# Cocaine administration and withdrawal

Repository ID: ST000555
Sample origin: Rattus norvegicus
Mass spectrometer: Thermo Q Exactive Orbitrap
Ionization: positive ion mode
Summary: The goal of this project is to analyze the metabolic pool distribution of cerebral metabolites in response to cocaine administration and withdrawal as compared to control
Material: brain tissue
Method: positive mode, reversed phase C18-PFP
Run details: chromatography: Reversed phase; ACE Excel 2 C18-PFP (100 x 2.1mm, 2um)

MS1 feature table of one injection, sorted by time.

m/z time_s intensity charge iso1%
604.3 366 7.3e4 1 52
376.1 366 7.3e4 - -
403.0 366 5.6e4 - -
414.9 366 5.0e4 - -
635.5 366 5.0e4 - -
693.3 366 4.8e4 1 63
656.4 366 4.5e4 1 63
664.7 366 4.4e4 1 57
388.1 366 4.3e4 - -
659.4 366 4.0e4 - -
727.5 366 3.9e4 - -
489.3 366 3.8e4 1 51
663.4 366 3.6e4 - -
614.1 366 3.5e4 - -
713.3 366 3.4e4 - -
520.2 366 3.2e4 - -
425.8 366 3.2e4 - -
592.2 366 3.0e4 - -
716.4 366 3.0e4 - -
609.4 367 1.0e5 - -
714.4 367 8.9e4 1 41
756.4 367 5.5e4 1 39
686.3 367 4.9e4 - -
602.4 367 4.7e4 - -
659.0 367 4.2e4 - -
402.3 367 3.9e4 - -
419.1 367 3.8e4 - -
404.1 367 3.5e4 - -
668.2 367 3.2e4 - -
542.4 367 3.1e4 - -
254.2 367 3.2e4 - -
593.6 368 3.4e4 - -
355.1 368 3.8e4 - -
282.0 368 3.7e4 - -
288.9 369 4.3e4 - -
598.2 369 3.6e4 - -
251.1 369 6.5e4 - -
204.7 371 1.2e5 - -
700.3 371 1.1e5 1 49
288.1 371 3.8e4 - -
423.1 371 3.5e4 - -
254.9 371 4.4e4 - -
684.0 371 3.4e4 - -
607.6 371 5.8e4 - -
484.2 371 4.8e4 - -
268.7 372 1.1e5 - -
204.4 372 8.0e4 - -
638.3 372 6.5e4 1 57
300.3 372 4.9e4 - -
537.6 372 3.4e4 1 53
314.2 372 6.1e4 - -
641.5 373 6.3e4 - -
892.7 373 3.1e4 - -
141.2 374 1.4e5 - -
155.1 374 9.3e4 - -
205.1 374 9.1e4 - -
279.2 374 5.5e4 - -
266.0 374 3.0e4 - -
297.2 375 3.1e4 - -
101.2 375 1.0e5 - -
326.5 375 3.1e4 - -
200.9 375 7.4e4 - -
300.8 375 4.7e4 - -
104.3 375 3.9e4 - -
328.9 375 3.1e4 - -
198.9 376 1.3e5 - -
172.2 376 7.1e4 - -
221.2 376 4.1e4 - -
524.2 376 3.7e4 1 53
174.2 376 4.7e4 - -
218.1 376 3.4e4 - -
237.1 376 3.1e4 - -
116.2 377 1.2e5 - -
127.2 377 1.1e5 - -
198.1 377 1.0e5 - -
212.1 377 5.9e4 - -
220.1 377 5.0e4 - -
128.2 377 3.3e4 - -
164.1 377 9.7e4 - -
205.0 377 5.5e4 - -
200.1 377 5.5e4 - -
202.1 377 4.2e4 - -
246.0 377 3.5e4 - -
84.2 377 3.5e4 - -
295.9 377 3.1e4 - -
194.0 377 8.8e4 - -
295.0 377 6.6e4 - -
216.2 377 5.1e4 - -
280.0 377 3.1e4 - -
165.0 378 1.2e5 - -
224.0 378 4.7e4 - -
95.6 379 4.7e4 - -
188.0 380 5.1e4 - -
212.7 380 8.3e4 - -
210.9 382 3.8e4 - -
212.4 383 6.5e4 - -
193.2 383 3.5e4 - -
212.1 385 4.2e4 - -
212.8 386 4.2e4 - -
209.8 387 1.1e5 - -
